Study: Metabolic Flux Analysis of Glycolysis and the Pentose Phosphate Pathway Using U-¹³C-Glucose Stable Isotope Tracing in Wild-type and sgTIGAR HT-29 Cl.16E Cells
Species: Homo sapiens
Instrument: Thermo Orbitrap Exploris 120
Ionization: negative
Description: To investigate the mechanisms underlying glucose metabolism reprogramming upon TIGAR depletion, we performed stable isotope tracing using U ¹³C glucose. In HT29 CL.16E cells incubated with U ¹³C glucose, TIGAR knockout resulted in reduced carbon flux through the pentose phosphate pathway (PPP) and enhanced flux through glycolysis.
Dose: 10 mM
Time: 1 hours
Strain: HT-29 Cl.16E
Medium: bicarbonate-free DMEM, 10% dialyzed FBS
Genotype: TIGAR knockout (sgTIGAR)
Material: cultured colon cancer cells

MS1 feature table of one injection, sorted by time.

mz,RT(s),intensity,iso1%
194.9058,217,1.5e6,-
164.8379,217,8.7e5,-
150.8866,217,7.4e5,-
116.0717,217,7.3e5,-
212.8394,217,5.1e5,-
178.8588,217,4.0e5,-
275.0539,217,3.8e5,-
257.8192,217,3.6e5,-
158.9089,217,3.5e5,-
255.8221,217,3.4e5,-
219.8454,217,3.1e5,-
169.8315,217,3.0e5,-
284.7749,217,3.0e5,-
442.6767,217,2.9e5,-
221.8425,217,2.7e5,-
226.0833,217,2.5e5,-
179.8602,217,2.4e5,-
195.9059,217,2.4e5,-
361.0069,217,2.3e5,-
208.9346,217,1.9e5,-
270.7980,217,1.6e6,-
168.8320,217,1.3e6,-
210.8423,217,1.1e6,-
164.0717,217,8.0e5,11
152.8837,217,7.8e5,-
156.9121,217,6.6e5,-
208.8453,217,5.9e5,-
326.7596,217,4.1e5,-
460.6479,217,2.7e5,-
154.8808,217,2.6e5,-
221.0458,217,2.5e5,-
176.8593,217,2.4e5,-
253.2173,217,2.2e5,-
342.9338,217,2.2e5,-
458.6507,217,2.1e5,-
330.7538,217,1.8e5,-
282.7779,217,1.8e5,-
384.7181,217,1.7e5,-
220.0496,218,1.7e6,-
84.9512,218,1.5e6,-
132.9002,218,1.3e6,-
130.0874,218,1.1e6,8
222.0466,218,7.0e5,-
179.0561,218,6.2e5,-
272.7950,218,5.3e5,-
236.7994,218,4.4e5,-
98.9491,218,3.9e5,-
348.9330,218,3.3e5,-
578.5622,218,3.3e5,-
234.8023,218,3.2e5,-
518.6064,218,3.2e5,-
173.0567,218,2.9e5,-
239.0773,218,2.7e5,-
346.9316,218,2.4e5,-
345.9329,218,2.4e5,-
230.8012,218,2.3e5,-
344.9316,218,2.3e5,-
231.8028,218,2.0e5,-
234.7987,218,2.0e5,-
228.8037,218,1.9e5,-
232.8018,218,1.7e5,-
202.0788,218,1.6e6,21
153.8686,218,1.5e6,-
203.0866,218,9.6e5,-
323.1071,218,9.2e5,13
159.0411,218,8.9e5,-
203.0674,218,8.8e5,-
170.8333,218,6.2e5,-
104.0353,218,4.7e5,-
168.9893,218,4.5e5,-
502.6325,218,4.5e5,-
134.0473,218,4.2e5,-
180.0666,218,4.0e5,-
444.6739,218,3.8e5,-
172.8301,218,3.3e5,-
558.5939,218,3.1e5,-
138.8901,218,2.7e5,-
520.6035,218,2.7e5,-
111.0200,218,2.4e5,-
386.7152,218,2.3e5,-
506.6266,218,2.2e5,-
794.4228,218,2.1e5,-
126.9051,218,2.1e5,-
202.8033,218,1.9e5,-
634.5236,218,1.9e5,-
620.5468,218,1.8e5,-
814.3908,218,1.7e5,-
114.0561,218,1.5e6,-
266.8039,218,1.2e6,-
560.5910,218,3.9e5,-
504.6294,218,3.6e5,-
328.7567,218,3.4e5,-
281.2486,218,3.4e5,-
114.9196,218,2.9e5,-
324.7626,218,2.4e5,-
574.5680,218,2.2e5,-
174.8396,218,1.9e5,-
112.9225,218,6.6e5,-
253.0929,218,5.4e5,-
168.8362,218,4.1e5,-
562.5881,218,3.6e5,-
500.6355,218,3.5e5,-
810.3968,218,3.1e5,-
812.3941,218,2.7e5,-
580.5592,218,2.2e5,-
564.5853,218,2.0e5,-
636.5207,218,1.8e5,-
828.3675,218,1.7e5,-
155.8656,219,8.9e5,-
283.2643,219,4.1e5,26
576.5650,219,3.9e5,-
144.8664,219,3.8e5,-
446.6709,219,2.5e5,-
190.8593,219,2.5e5,-
516.6094,219,2.2e5,-
172.8425,219,2.1e5,-
154.8688,219,2.0e5,-
193.8156,219,1.7e5,-
201.8020,219,4.1e5,-
71.0139,219,3.2e5,-
295.8199,219,2.1e5,-
808.3999,219,1.8e5,-
192.8563,219,1.8e5,-
211.9532,219,1.7e5,-
153.8686,219,1.2e6,-
285.0015,219,6.9e5,-
278.9814,219,2.1e5,-
826.3706,219,2.0e5,-
116.9286,220,1.1e6,-
255.2330,220,7.9e5,21
112.0517,220,3.2e5,-
189.8613,220,2.9e5,-
186.9247,220,2.5e5,-
177.9031,220,2.1e5,-
592.5390,220,1.9e5,-
594.5360,220,1.7e5,-
123.0484,220,4.1e5,-
152.8837,220,2.8e5,-
294.0066,220,2.7e5,-
219.8454,220,6.5e5,-
257.8192,220,5.4e5,-
255.8221,220,4.9e5,-
221.8425,220,4.1e5,-
146.8634,220,2.6e5,-
286.7720,220,2.1e5,-
119.9470,220,1.5e6,-
121.9441,220,5.4e5,-
309.9412,220,3.5e5,-
311.9382,220,2.5e5,-
259.8162,220,1.9e5,-
146.9660,221,9.5e5,-
149.0551,221,2.4e5,-
105.0378,221,8.4e5,-
112.9225,221,5.8e5,-
116.9725,221,7.8e5,-
71.0139,221,5.1e5,-
245.0434,221,2.2e5,-
436.0717,221,1.9e5,-
331.1278,221,1.7e5,-
108.9020,221,3.1e5,-
135.9209,221,2.1e5,-
372.1220,222,6.4e5,-
377.1458,222,5.6e5,-
132.9464,222,5.4e5,-
366.1089,222,4.0e5,20
118.9696,222,2.9e5,-
110.8990,222,2.1e5,-
371.1257,222,1.8e5,-
143.9915,222,1.7e5,-
367.1053,222,1.7e6,18
407.0957,222,4.9e5,-
76.0395,222,3.1e5,-
184.0729,222,3.0e5,-
72.9931,222,2.7e5,-
83.0251,222,2.3e5,-
248.0719,222,2.2e5,-
221.0458,222,1.7e5,-
179.0561,222,1.9e6,9
317.1177,222,1.8e6,-
118.0510,222,1.1e6,-
413.1159,222,8.0e5,-
119.0350,222,7.9e5,-
112.9856,222,6.3e5,-
75.0088,222,5.8e5,-
286.1038,222,4.9e5,-
333.0776,222,4.7e5,-
311.0977,222,4.7e5,-
316.1214,222,4.5e5,-
313.1044,222,4.2e5,-
275.1079,222,3.7e5,-
394.1020,222,3.2e5,-
449.1429,222,3.2e5,-
371.1597,222,3.1e5,-
383.0651,222,2.7e5,-
312.9265,222,2.4e5,-
160.0615,222,2.0e5,-
410.9033,222,2.0e5,-
212.0234,222,1.8e5,-
149.0455,222,1.8e5,-
201.0255,223,1.4e6,-
